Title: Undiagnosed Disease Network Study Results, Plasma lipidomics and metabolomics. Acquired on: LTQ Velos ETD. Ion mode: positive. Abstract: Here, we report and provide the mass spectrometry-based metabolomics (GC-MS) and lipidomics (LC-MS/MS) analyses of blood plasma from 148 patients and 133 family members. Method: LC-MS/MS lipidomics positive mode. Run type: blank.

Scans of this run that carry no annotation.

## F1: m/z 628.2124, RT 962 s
361.0269; 0.13 | 357.0674; 1.00 | 356.0710; 0.41 | 355.0698; 0.55 | 343.0132; 0.31 | 285.0085; 0.19 | 283.0502; 0.18 | 281.0509; 0.31 | 225.0590; 0.15 | 223.0630; 0.31

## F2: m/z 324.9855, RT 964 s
307.2319; 1.00 | 287.0184; 0.24 | 283.3337; 0.16 | 269.2489; 0.29 | 268.3250; 0.30 | 254.8044; 0.10 | 218.1725; 0.56 | 210.1364; 0.41 | 209.2015; 0.32 | 187.0658; 0.13

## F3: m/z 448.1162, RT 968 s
370.1914; 0.17 | 362.0263; 0.51 | 361.0251; 0.19 | 360.0282; 0.12 | 344.0153; 1.00 | 343.0160; 0.40 | 342.0168; 0.19 | 341.0035; 0.16 | 151.0406; 0.11 | 149.0446; 0.19

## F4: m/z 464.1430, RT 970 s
431.0864; 0.33 | 361.0253; 0.50 | 360.0296; 0.09 | 359.0281; 0.09 | 343.0146; 1.00 | 342.0212; 0.15 | 341.0158; 0.14 | 324.9669; 0.11 | 294.8933; 0.06 | 149.0448; 0.16

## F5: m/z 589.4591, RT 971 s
580.6622; 0.09 | 572.6682; 0.08 | 571.4783; 0.15 | 531.3682; 1.00 | 506.8342; 0.06 | 504.9053; 0.13 | 503.7780; 0.10 | 424.2393; 0.05 | 367.3542; 0.07 | 293.3357; 0.09

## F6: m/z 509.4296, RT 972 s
492.4967; 0.01 | 491.4407; 0.03 | 478.4936; 0.25 | 451.7082; 0.02 | 449.0992; 0.02 | 424.8768; 0.01 | 356.2975; 1.00 | 154.1169; 0.25 | 123.0594; 0.03

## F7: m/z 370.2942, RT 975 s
339.2812; 0.08 | 283.1953; 0.04 | 244.2708; 0.04 | 217.0723; 0.05 | 203.1796; 0.04 | 199.0402; 0.31 | 154.0817; 0.49 | 123.0135; 1.00 | 121.0835; 0.04 | 98.0681; 0.09

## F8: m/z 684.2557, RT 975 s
359.0304; 0.09 | 355.0692; 1.00 | 341.0171; 0.21 | 299.0608; 0.12 | 285.0088; 0.14 | 281.0518; 0.21 | 266.9994; 0.15 | 223.0631; 0.10 | 221.0841; 0.14 | 149.0446; 0.08

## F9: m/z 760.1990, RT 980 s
743.3445; 0.27 | 742.3452; 0.31 | 741.2331; 0.11 | 675.7974; 0.11 | 653.1542; 1.00 | 637.0565; 0.55 | 428.9085; 0.14 | 371.1153; 0.27 | 355.0091; 0.17 | 184.1237; 0.11

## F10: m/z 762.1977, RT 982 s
745.4795; 0.16 | 744.8396; 0.21 | 743.9750; 0.15 | 733.3688; 0.25 | 703.7776; 0.21 | 655.0324; 1.00 | 653.9053; 0.26 | 639.0157; 0.36 | 598.0059; 0.14 | 570.4247; 0.15

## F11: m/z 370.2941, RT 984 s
339.2525; 0.07 | 312.9486; 0.04 | 311.3259; 0.04 | 243.2734; 0.05 | 217.2518; 0.08 | 199.0976; 0.30 | 154.0939; 0.49 | 123.0682; 1.00 | 98.0200; 0.08 | 95.1021; 0.05

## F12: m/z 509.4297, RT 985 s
492.4653; 0.03 | 491.2763; 0.02 | 479.3162; 0.03 | 478.2937; 0.29 | 448.7964; 0.03 | 424.9343; 0.01 | 357.3064; 0.02 | 356.2610; 1.00 | 154.0453; 0.30 | 123.0977; 0.01

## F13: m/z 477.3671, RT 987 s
469.3654; 0.13 | 468.5301; 0.19 | 460.3092; 1.00 | 459.4306; 0.97 | 433.6733; 0.17 | 419.3890; 0.12 | 417.0417; 0.45 | 392.9073; 0.32 | 361.2126; 0.11 | 318.9591; 0.10

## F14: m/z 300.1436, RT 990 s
283.2981; 1.00 | 282.0347; 0.12 | 243.1962; 0.10 | 242.1127; 0.05 | 240.8118; 0.05 | 240.0792; 0.13 | 226.1285; 0.15 | 218.7719; 0.12 | 215.0283; 0.25 | 88.0971; 0.12

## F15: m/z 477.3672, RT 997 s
460.2595; 1.00 | 459.3769; 0.65 | 419.2993; 0.12 | 417.3040; 0.20 | 392.9818; 0.33 | 391.9542; 0.20 | 362.0059; 0.14 | 357.1086; 0.14 | 341.8473; 0.14 | 337.2779; 0.13

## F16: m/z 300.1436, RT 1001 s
283.2885; 1.00 | 282.2823; 0.77 | 272.1888; 0.10 | 265.2711; 0.20 | 200.0963; 0.24 | 199.1081; 0.24 | 181.2054; 0.12 | 165.1215; 0.15 | 147.0264; 0.11 | 99.0132; 0.14

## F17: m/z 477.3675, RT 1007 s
468.9453; 0.17 | 460.2924; 1.00 | 459.2771; 0.89 | 441.8930; 0.13 | 433.7085; 0.18 | 419.0317; 0.19 | 416.8541; 0.39 | 392.2601; 0.25 | 371.1394; 0.16 | 337.1602; 0.18

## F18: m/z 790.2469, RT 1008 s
429.0882; 0.13 | 359.0283; 0.26 | 355.0692; 1.00 | 341.0175; 0.54 | 299.0614; 0.19 | 285.0095; 0.22 | 281.0508; 0.41 | 266.9982; 0.19 | 237.0791; 0.62 | 223.0636; 0.17

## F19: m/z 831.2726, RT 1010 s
814.4161; 0.28 | 813.7746; 0.39 | 813.0781; 0.42 | 796.7919; 0.48 | 787.6893; 0.40 | 771.5692; 1.00 | 748.5873; 0.43 | 746.3792; 0.33 | 724.6953; 0.37 | 492.2817; 0.65

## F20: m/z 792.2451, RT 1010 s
357.0669; 0.76 | 356.0716; 0.39 | 355.0695; 1.00 | 343.0149; 0.40 | 341.0169; 0.40 | 283.0481; 0.23 | 281.0509; 0.37 | 239.0758; 0.26 | 237.0791; 0.78 | 149.0449; 0.28

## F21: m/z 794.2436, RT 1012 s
358.0682; 0.37 | 357.0682; 1.00 | 356.0682; 0.44 | 355.0686; 0.41 | 343.0156; 0.47 | 299.0609; 0.24 | 283.0489; 0.38 | 239.0753; 0.58 | 238.0807; 0.32 | 237.0788; 0.79

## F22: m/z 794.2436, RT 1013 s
759.2198; 0.44 | 745.0975; 1.00 | 744.3395; 0.33 | 507.0064; 0.60 | 506.0162; 0.43 | 505.0358; 0.60 | 432.9788; 0.23 | 432.1192; 0.22 | 430.9881; 0.35 | 373.0736; 0.25

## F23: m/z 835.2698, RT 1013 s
818.7433; 0.48 | 783.2646; 0.43 | 776.7728; 0.59 | 776.0610; 1.00 | 775.0015; 0.48 | 750.6537; 0.45 | 749.9387; 0.43 | 636.4243; 0.40 | 552.8923; 0.88 | 282.2524; 0.55

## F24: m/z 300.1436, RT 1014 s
283.1609; 1.00 | 277.1218; 0.15 | 268.2255; 0.81 | 264.2461; 0.32 | 257.9551; 0.50 | 257.0022; 0.86 | 243.2794; 0.38 | 233.2061; 0.14 | 232.1829; 0.14 | 81.0036; 0.15

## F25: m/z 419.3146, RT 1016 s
293.1417; 0.43 | 275.1822; 1.00 | 272.8647; 0.02 | 167.0579; 0.02 | 149.9025; 0.01 | 148.9812; 0.57 | 127.0545; 0.80 | 85.0780; 0.32

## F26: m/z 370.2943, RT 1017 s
352.1635; 0.08 | 339.3495; 0.05 | 217.0507; 0.13 | 199.0652; 0.26 | 175.0992; 0.04 | 161.1922; 0.05 | 154.0598; 0.33 | 123.0267; 1.00 | 98.0752; 0.09 | 81.1007; 0.15

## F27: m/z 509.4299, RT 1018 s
492.4342; 0.02 | 491.4563; 0.04 | 479.3647; 0.03 | 478.3367; 0.27 | 449.2261; 0.02 | 393.0003; 0.02 | 357.2154; 0.06 | 356.2751; 1.00 | 154.0731; 0.31 | 123.0755; 0.02

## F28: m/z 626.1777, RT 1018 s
505.0498; 0.07 | 489.0542; 0.08 | 418.9945; 0.23 | 416.9789; 0.10 | 400.9839; 1.00 | 237.0791; 0.19 | 221.0838; 0.10 | 163.0603; 0.18 | 149.0447; 0.22 | 147.0655; 0.11

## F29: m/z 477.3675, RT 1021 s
466.3293; 0.40 | 460.9772; 0.78 | 450.9582; 0.38 | 357.1462; 0.79 | 171.8145; 0.38 | 164.9210; 1.00 | 134.9204; 0.38 | 128.9531; 0.81 | 110.1362; 0.44 | 101.9291; 0.41

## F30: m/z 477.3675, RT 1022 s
460.9787; 0.25 | 460.1494; 1.00 | 459.2390; 0.69 | 419.3013; 0.26 | 417.0511; 0.69 | 392.8368; 0.36 | 391.8124; 0.43 | 387.0864; 0.31 | 359.0062; 0.28 | 285.2284; 0.25

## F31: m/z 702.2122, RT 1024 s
685.4949; 1.00 | 684.4407; 0.63 | 683.4467; 0.31 | 667.4887; 0.15 | 644.0681; 0.16 | 641.8974; 0.27 | 617.0491; 0.26 | 595.0001; 0.33 | 503.2813; 0.80 | 399.7532; 0.14

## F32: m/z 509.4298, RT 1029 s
509.4248; 1.00 | 492.4221; 0.03 | 491.5935; 0.02 | 479.4835; 0.04 | 478.3756; 0.26 | 449.0877; 0.03 | 357.2952; 0.05 | 356.2677; 0.97 | 154.0953; 0.23 | 123.0777; 0.04

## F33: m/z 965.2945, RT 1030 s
947.5512; 0.94 | 946.7200; 0.45 | 907.6949; 0.38 | 906.7438; 1.00 | 905.3972; 0.41 | 879.9655; 0.83 | 875.5557; 0.40 | 849.1658; 0.42 | 397.2589; 0.40 | 317.9265; 0.39

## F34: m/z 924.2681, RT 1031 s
429.0865; 0.14 | 359.0279; 0.31 | 355.0691; 1.00 | 341.0169; 0.51 | 299.0605; 0.15 | 285.0090; 0.25 | 281.0506; 0.36 | 266.9986; 0.23 | 223.0639; 0.13 | 149.0447; 0.10

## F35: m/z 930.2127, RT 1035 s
930.3105; 1.00

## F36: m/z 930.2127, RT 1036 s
930.0746; 0.93 | 929.1646; 1.00

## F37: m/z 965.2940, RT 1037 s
947.5542; 0.44 | 928.9772; 0.34 | 904.5635; 1.00 | 883.7071; 0.27 | 879.4357; 0.70 | 877.9871; 0.37 | 803.7627; 0.50 | 681.0065; 0.49 | 631.2887; 0.63 | 630.5041; 0.28

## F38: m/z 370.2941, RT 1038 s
340.3288; 0.04 | 339.3812; 0.10 | 284.9875; 0.03 | 274.3442; 0.03 | 217.1166; 0.07 | 154.0652; 0.42 | 135.1542; 0.05 | 123.0613; 1.00 | 98.1246; 0.09 | 97.0999; 0.03

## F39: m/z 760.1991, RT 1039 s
429.0884; 0.14 | 359.0282; 0.13 | 355.0694; 1.00 | 341.0175; 0.24 | 299.0612; 0.25 | 285.0095; 0.18 | 281.0509; 0.50 | 266.9987; 0.15 | 225.0427; 0.11 | 223.0636; 0.46

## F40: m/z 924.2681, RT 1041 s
429.0927; 0.12 | 359.0283; 0.25 | 355.0690; 1.00 | 341.0173; 0.43 | 299.0590; 0.17 | 285.0089; 0.23 | 281.0516; 0.28 | 266.9973; 0.26 | 223.0624; 0.17 | 149.0439; 0.11

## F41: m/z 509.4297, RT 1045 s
492.4035; 0.02 | 491.4412; 0.03 | 490.5449; 0.02 | 479.2608; 0.03 | 478.2805; 0.26 | 449.1421; 0.02 | 357.3001; 0.08 | 356.2004; 1.00 | 154.0138; 0.34 | 123.0812; 0.03

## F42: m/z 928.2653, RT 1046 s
910.6579; 1.00 | 634.5836; 0.33 | 583.3725; 0.30 | 348.7237; 0.30 | 254.1508; 0.33 | 252.9051; 0.30 | 210.0463; 0.35 | 205.8033; 0.30 | 185.0603; 0.30 | 103.9165; 0.31

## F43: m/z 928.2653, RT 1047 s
910.5768; 0.91 | 893.1393; 1.00 | 892.1533; 0.25 | 890.7208; 0.16 | 869.4255; 0.37 | 868.2946; 0.16 | 431.1349; 0.19 | 357.0466; 0.44 | 355.0630; 0.26 | 227.2578; 0.15

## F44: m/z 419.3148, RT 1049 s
401.3499; 0.01 | 293.1833; 0.35 | 275.0878; 1.00 | 272.8882; 0.02 | 167.1263; 0.02 | 148.9728; 0.44 | 127.0276; 0.67 | 85.0804; 0.27 | 71.0963; 0.10

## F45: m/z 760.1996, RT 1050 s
429.0882; 0.12 | 359.0277; 0.13 | 355.0690; 1.00 | 341.0171; 0.26 | 299.0610; 0.22 | 285.0092; 0.19 | 281.0507; 0.47 | 266.9985; 0.16 | 225.0424; 0.11 | 223.0633; 0.47

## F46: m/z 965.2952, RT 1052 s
948.6887; 0.29 | 947.6752; 0.59 | 931.5942; 0.30 | 929.8531; 0.50 | 906.4796; 0.32 | 905.0256; 1.00 | 882.7294; 0.47 | 880.3772; 0.37 | 876.8803; 0.28 | 539.4036; 0.31

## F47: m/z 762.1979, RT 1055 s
357.0671; 0.96 | 356.0697; 0.54 | 355.0692; 1.00 | 299.0606; 0.33 | 285.0092; 0.29 | 283.0480; 0.33 | 282.0513; 0.24 | 281.0506; 0.66 | 266.9985; 0.23 | 223.0634; 0.72

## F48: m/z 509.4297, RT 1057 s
492.4830; 0.02 | 491.5039; 0.05 | 479.3412; 0.03 | 478.3457; 0.27 | 451.1626; 0.02 | 449.1612; 0.03 | 357.1160; 0.03 | 356.1611; 1.00 | 154.0476; 0.28 | 123.1264; 0.03

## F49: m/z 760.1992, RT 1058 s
429.0883; 0.11 | 359.0281; 0.08 | 355.0693; 1.00 | 341.0174; 0.16 | 299.0611; 0.25 | 285.0093; 0.19 | 281.0508; 0.52 | 266.9987; 0.17 | 225.0427; 0.12 | 223.0635; 0.44

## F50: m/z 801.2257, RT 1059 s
783.5107; 0.55 | 765.3912; 0.38 | 757.8584; 0.68 | 743.7160; 0.74 | 741.5535; 1.00 | 716.7491; 0.78 | 715.5469; 0.47 | 665.0355; 0.64 | 548.4268; 0.39 | 547.5452; 0.37

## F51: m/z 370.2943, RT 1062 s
352.3146; 0.06 | 339.2891; 0.15 | 243.1149; 0.08 | 217.1472; 0.11 | 199.1205; 0.25 | 161.0940; 0.06 | 154.1256; 0.45 | 123.0339; 1.00 | 98.1250; 0.13 | 81.1066; 0.13

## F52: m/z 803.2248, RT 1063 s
784.8062; 0.71 | 745.1881; 0.71 | 742.9835; 1.00 | 717.9142; 0.32 | 701.5005; 0.31 | 686.5305; 0.61 | 685.1454; 0.34 | 515.3243; 0.29 | 441.3481; 0.35 | 413.2387; 0.41

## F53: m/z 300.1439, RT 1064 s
283.1917; 1.00 | 282.1769; 0.82 | 272.2429; 0.19 | 254.0320; 0.24 | 242.0104; 0.39 | 240.2662; 0.11 | 230.2677; 0.11 | 147.1225; 0.12 | 143.0245; 0.23 | 114.0176; 0.13

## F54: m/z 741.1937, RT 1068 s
724.9885; 1.00 | 723.5205; 0.05 | 651.1212; 0.04 | 636.9963; 0.16 | 562.9998; 0.16 | 548.9723; 0.04 | 429.0533; 0.05 | 355.0490; 0.03 | 295.0447; 0.03 | 221.0493; 0.08

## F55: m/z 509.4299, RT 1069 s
491.2931; 0.03 | 479.3146; 0.03 | 478.3228; 0.23 | 449.2177; 0.02 | 424.2124; 0.02 | 357.3404; 0.06 | 356.2303; 1.00 | 155.1226; 0.03 | 154.0631; 0.27 | 123.0842; 0.02

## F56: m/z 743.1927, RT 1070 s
726.9659; 1.00 | 725.3906; 0.15 | 724.3967; 0.04 | 684.9216; 0.05 | 679.3700; 0.05 | 658.4200; 0.05 | 639.0351; 0.14 | 638.1945; 0.04 | 391.3088; 0.03 | 221.0613; 0.05

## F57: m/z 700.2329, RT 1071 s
429.0888; 0.08 | 371.1012; 0.06 | 359.0282; 0.14 | 355.0695; 1.00 | 341.0175; 0.29 | 299.0612; 0.16 | 285.0096; 0.17 | 281.0509; 0.34 | 266.9987; 0.17 | 223.0636; 0.19

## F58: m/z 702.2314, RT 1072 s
357.0675; 1.00 | 356.0697; 0.50 | 355.0692; 0.87 | 343.0150; 0.28 | 341.0175; 0.24 | 285.0092; 0.21 | 283.0484; 0.22 | 281.0509; 0.38 | 266.9987; 0.18 | 223.0635; 0.25

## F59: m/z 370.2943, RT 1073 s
339.1621; 0.12 | 311.0345; 0.04 | 300.2677; 0.04 | 217.1063; 0.08 | 215.2059; 0.03 | 199.0326; 0.27 | 161.1598; 0.04 | 154.0408; 0.28 | 122.9695; 1.00 | 98.0326; 0.11

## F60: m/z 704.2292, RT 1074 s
359.0654; 0.28 | 358.0687; 0.28 | 357.0672; 0.78 | 356.0694; 0.31 | 355.0695; 0.22 | 343.0147; 0.25 | 287.0058; 0.16 | 283.0479; 0.24 | 281.0522; 0.17 | 184.0732; 1.00

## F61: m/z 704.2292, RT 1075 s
449.0386; 0.68 | 448.0607; 0.58 | 447.0644; 0.70 | 375.0709; 0.35 | 374.0602; 0.43 | 373.0569; 1.00 | 372.0995; 0.35 | 359.0561; 0.27 | 357.0861; 0.53 | 183.9967; 0.41

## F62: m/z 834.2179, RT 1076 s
817.5779; 0.13 | 816.7181; 0.15 | 815.7025; 0.16 | 775.7399; 0.09 | 774.6392; 0.13 | 747.3131; 0.07 | 726.9986; 1.00 | 710.9127; 0.60 | 637.0984; 0.14 | 635.3057; 0.06

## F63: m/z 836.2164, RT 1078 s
818.6288; 0.52 | 801.3050; 0.46 | 800.4808; 0.38 | 776.6310; 0.14 | 764.8457; 0.12 | 729.0961; 1.00 | 728.2284; 0.14 | 713.0980; 0.52 | 699.4866; 0.20 | 503.1875; 0.13

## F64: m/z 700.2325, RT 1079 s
429.0890; 0.09 | 371.1006; 0.07 | 359.0280; 0.14 | 355.0693; 1.00 | 341.0173; 0.32 | 299.0616; 0.14 | 285.0095; 0.18 | 281.0508; 0.33 | 266.9988; 0.17 | 223.0635; 0.20

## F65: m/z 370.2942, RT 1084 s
352.2605; 0.04 | 339.3953; 0.07 | 244.0587; 0.04 | 217.2107; 0.11 | 203.1418; 0.03 | 199.0789; 0.30 | 154.1625; 0.37 | 123.0209; 1.00 | 98.1107; 0.12 | 81.0762; 0.10

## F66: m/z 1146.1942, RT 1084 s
1129.5703; 0.38 | 1126.9452; 0.27 | 1119.5730; 0.30 | 1111.1865; 0.14 | 1101.0316; 0.21 | 1092.6954; 0.76 | 1086.9913; 0.26 | 1031.7111; 1.00 | 1030.0449; 0.15 | 1007.4083; 0.23

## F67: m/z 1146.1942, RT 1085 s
1127.7250; 0.54 | 1124.5557; 0.61 | 1108.5649; 1.00 | 1088.1635; 0.65 | 1061.7507; 0.81 | 1030.2440; 0.20 | 1009.9113; 0.43 | 994.6619; 0.64 | 990.4861; 0.56 | 788.9025; 0.40

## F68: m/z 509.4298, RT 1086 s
491.4437; 0.04 | 479.4843; 0.02 | 478.4430; 0.28 | 451.5514; 0.02 | 450.3954; 0.02 | 449.2109; 0.02 | 357.2020; 0.05 | 356.2818; 1.00 | 154.1606; 0.34 | 123.1148; 0.03

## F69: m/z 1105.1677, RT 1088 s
1070.9832; 1.00 | 1069.9598; 0.19 | 1054.8879; 0.83 | 998.9101; 0.74 | 998.1244; 0.23 | 997.0817; 0.12 | 983.0288; 0.47 | 982.1373; 0.14 | 967.0006; 0.55 | 966.2266; 0.14

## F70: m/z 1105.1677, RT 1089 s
1070.0018; 1.00 | 1069.3710; 0.18 | 1053.9951; 0.87 | 1039.8436; 0.19 | 998.0792; 0.67 | 997.1754; 0.15 | 981.9349; 0.38 | 981.2075; 0.09 | 966.0331; 0.58 | 965.2046; 0.08

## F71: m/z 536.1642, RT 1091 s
415.0366; 0.49 | 344.9762; 0.11 | 341.0177; 0.16 | 326.9655; 0.14 | 299.0614; 0.49 | 281.0511; 1.00 | 223.0637; 0.10 | 221.0844; 0.13 | 149.0448; 0.37 | 147.0657; 0.19

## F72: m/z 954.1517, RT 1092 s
742.9752; 0.31 | 728.9203; 1.00 | 654.9016; 0.57 | 594.9360; 0.61 | 534.9700; 0.48 | 460.9513; 0.42 | 400.9835; 0.38 | 221.0837; 0.30 | 149.0446; 0.85 | 147.0653; 0.39

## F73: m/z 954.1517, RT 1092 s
937.0068; 0.09 | 936.3469; 0.04 | 921.0167; 0.18 | 918.9822; 0.29 | 904.9638; 1.00 | 846.9330; 0.10 | 830.9337; 0.46 | 817.0317; 0.16 | 742.9318; 0.06 | 683.0341; 0.04

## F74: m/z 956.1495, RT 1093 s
744.9714; 0.35 | 730.9196; 1.00 | 729.9250; 0.31 | 670.9502; 0.23 | 656.9037; 0.32 | 596.9359; 0.47 | 534.9699; 0.21 | 221.0841; 0.26 | 149.0444; 0.71 | 147.0653; 0.41

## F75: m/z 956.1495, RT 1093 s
939.1116; 0.12 | 938.4472; 0.03 | 923.1031; 0.19 | 922.1916; 0.04 | 920.9842; 0.36 | 906.9524; 1.00 | 848.9336; 0.09 | 833.0116; 0.34 | 832.0443; 0.04 | 819.0282; 0.12

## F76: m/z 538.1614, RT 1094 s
417.0342; 0.83 | 343.0149; 0.19 | 301.0588; 0.48 | 300.0617; 0.20 | 299.0612; 0.40 | 283.0481; 1.00 | 282.0514; 0.41 | 281.0509; 0.89 | 149.0447; 0.62 | 147.0655; 0.33

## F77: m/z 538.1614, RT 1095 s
520.9982; 1.00 | 519.4874; 0.02 | 505.0444; 0.42 | 504.1967; 0.03 | 300.9880; 0.02 | 299.0290; 0.02 | 282.9957; 0.15 | 282.0357; 0.06 | 281.0284; 0.11

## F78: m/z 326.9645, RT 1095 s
309.3342; 1.00 | 308.2155; 0.29 | 267.0978; 0.49 | 253.1761; 0.20 | 250.9439; 0.28 | 249.2955; 0.31 | 234.1741; 0.30 | 175.1668; 0.41 | 127.0814; 0.20 | 111.0998; 0.23

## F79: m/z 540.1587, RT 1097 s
419.0323; 0.65 | 417.0338; 0.25 | 301.0587; 0.44 | 285.0452; 0.38 | 284.0486; 0.35 | 283.0481; 1.00 | 282.0514; 0.29 | 281.0510; 0.29 | 151.0414; 0.29 | 149.0447; 0.40

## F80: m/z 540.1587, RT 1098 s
523.0539; 1.00 | 522.1393; 0.06 | 506.9739; 0.49 | 303.0880; 0.01 | 301.0198; 0.03 | 285.0243; 0.07 | 284.0275; 0.06 | 283.0115; 0.13 | 282.0143; 0.04 | 280.9955; 0.03

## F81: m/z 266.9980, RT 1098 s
251.9925; 0.61 | 249.9881; 1.00 | 145.1052; 0.71 | 129.0730; 0.63

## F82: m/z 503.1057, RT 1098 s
415.0364; 0.55 | 359.0283; 0.12 | 344.9760; 0.30 | 341.0176; 0.26 | 326.9654; 0.37 | 299.0614; 0.49 | 281.0510; 1.00 | 221.0842; 0.28 | 149.0447; 0.82 | 147.0656; 0.44

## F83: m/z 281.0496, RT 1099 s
267.0185; 0.23 | 264.9827; 1.00 | 263.1743; 0.50 | 253.1151; 0.32 | 239.0084; 0.16 | 219.2180; 0.48 | 207.0206; 0.65 | 196.1384; 0.26 | 180.2134; 0.19 | 149.0957; 0.20

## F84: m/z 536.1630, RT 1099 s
415.0362; 0.47 | 344.9760; 0.11 | 341.0175; 0.16 | 326.9654; 0.13 | 299.0612; 0.49 | 281.0509; 1.00 | 223.0636; 0.10 | 221.0842; 0.13 | 149.0447; 0.37 | 147.0655; 0.20

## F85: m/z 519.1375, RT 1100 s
415.0349; 0.21 | 344.9753; 0.19 | 341.0171; 0.15 | 326.9653; 0.19 | 299.0610; 0.49 | 281.0507; 1.00 | 223.0634; 0.07 | 221.0842; 0.15 | 149.0446; 0.43 | 147.0654; 0.22

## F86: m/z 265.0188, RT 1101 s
255.0185; 0.54 | 249.8369; 0.52 | 249.0340; 0.41 | 236.0939; 0.12 | 206.1665; 0.67 | 177.1381; 0.64 | 132.0268; 1.00

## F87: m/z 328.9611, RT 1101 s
328.9630; 1.00 | 313.9363; 0.01 | 312.9389; 0.01 | 248.9831; 0.01

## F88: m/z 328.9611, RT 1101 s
328.9581; 0.88 | 311.3022; 0.18 | 283.1223; 0.21 | 268.2122; 1.00 | 252.9357; 0.15 | 251.0276; 0.24 | 249.1176; 0.18 | 213.2702; 0.22 | 174.9793; 0.26 | 129.0731; 0.14

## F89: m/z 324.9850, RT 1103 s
324.9862; 1.00 | 309.9621; 0.01

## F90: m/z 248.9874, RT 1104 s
239.0592; 0.03 | 217.1688; 0.03 | 191.0318; 0.02 | 164.0670; 0.03 | 160.1776; 0.04 | 132.0527; 1.00 | 123.1476; 0.20 | 118.0835; 0.31 | 84.0909; 0.04 | 72.1014; 0.12

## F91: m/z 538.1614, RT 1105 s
417.0340; 0.82 | 343.0151; 0.22 | 301.0586; 0.50 | 300.0617; 0.21 | 299.0611; 0.42 | 283.0481; 1.00 | 282.0512; 0.39 | 281.0509; 0.90 | 149.0446; 0.61 | 147.0654; 0.33

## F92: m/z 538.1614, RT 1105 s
521.0220; 1.00 | 505.0520; 0.41 | 504.1440; 0.03 | 417.0665; 0.01 | 300.9954; 0.02 | 299.0937; 0.02 | 283.0082; 0.15 | 282.0086; 0.05 | 281.0284; 0.13

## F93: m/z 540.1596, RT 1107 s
419.0324; 0.61 | 417.0329; 0.24 | 301.0587; 0.48 | 285.0455; 0.38 | 284.0483; 0.31 | 283.0482; 1.00 | 282.0515; 0.26 | 281.0509; 0.28 | 151.0413; 0.25 | 149.0448; 0.42

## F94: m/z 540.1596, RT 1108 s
523.0463; 1.00 | 521.8218; 0.04 | 507.0688; 0.40 | 506.0624; 0.03 | 301.1339; 0.02 | 285.0556; 0.07 | 284.0439; 0.06 | 283.0297; 0.13 | 282.0533; 0.04 | 281.0596; 0.04

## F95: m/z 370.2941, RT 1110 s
352.1757; 0.05 | 339.2518; 0.04 | 217.1299; 0.13 | 199.0360; 0.26 | 161.1135; 0.05 | 154.0362; 0.33 | 135.0512; 0.04 | 123.0182; 1.00 | 98.1069; 0.09 | 80.9964; 0.11

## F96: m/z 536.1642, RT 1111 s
415.0362; 0.48 | 344.9760; 0.11 | 341.0174; 0.16 | 326.9653; 0.13 | 299.0612; 0.50 | 281.0509; 1.00 | 223.0635; 0.09 | 221.0841; 0.13 | 149.0447; 0.37 | 147.0655; 0.20

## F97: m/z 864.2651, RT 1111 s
359.0284; 0.21 | 355.0688; 1.00 | 341.0167; 0.42 | 299.0611; 0.19 | 285.0081; 0.21 | 281.0507; 0.39 | 266.9987; 0.24 | 237.0787; 0.63 | 223.0634; 0.17 | 221.0849; 0.12

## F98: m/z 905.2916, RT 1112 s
868.7932; 0.18 | 847.5246; 0.31 | 846.1915; 0.32 | 819.8433; 0.36 | 817.0237; 1.00 | 815.6865; 0.27 | 789.3954; 0.23 | 742.8394; 0.36 | 682.8408; 0.38 | 539.1835; 0.17

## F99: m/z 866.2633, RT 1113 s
831.1003; 0.39 | 817.1339; 1.00 | 816.2839; 0.27 | 579.0237; 0.17 | 505.1310; 0.20 | 445.1227; 0.17 | 431.0303; 0.24 | 357.0387; 0.77 | 356.0662; 0.61 | 355.0390; 0.90

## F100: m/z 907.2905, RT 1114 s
888.9534; 0.61 | 817.7941; 0.59 | 794.7856; 0.54 | 746.0867; 1.00 | 731.9455; 0.44 | 684.9851; 0.51 | 609.1048; 0.43 | 429.0150; 0.49 | 415.1903; 0.73 | 284.2582; 0.81
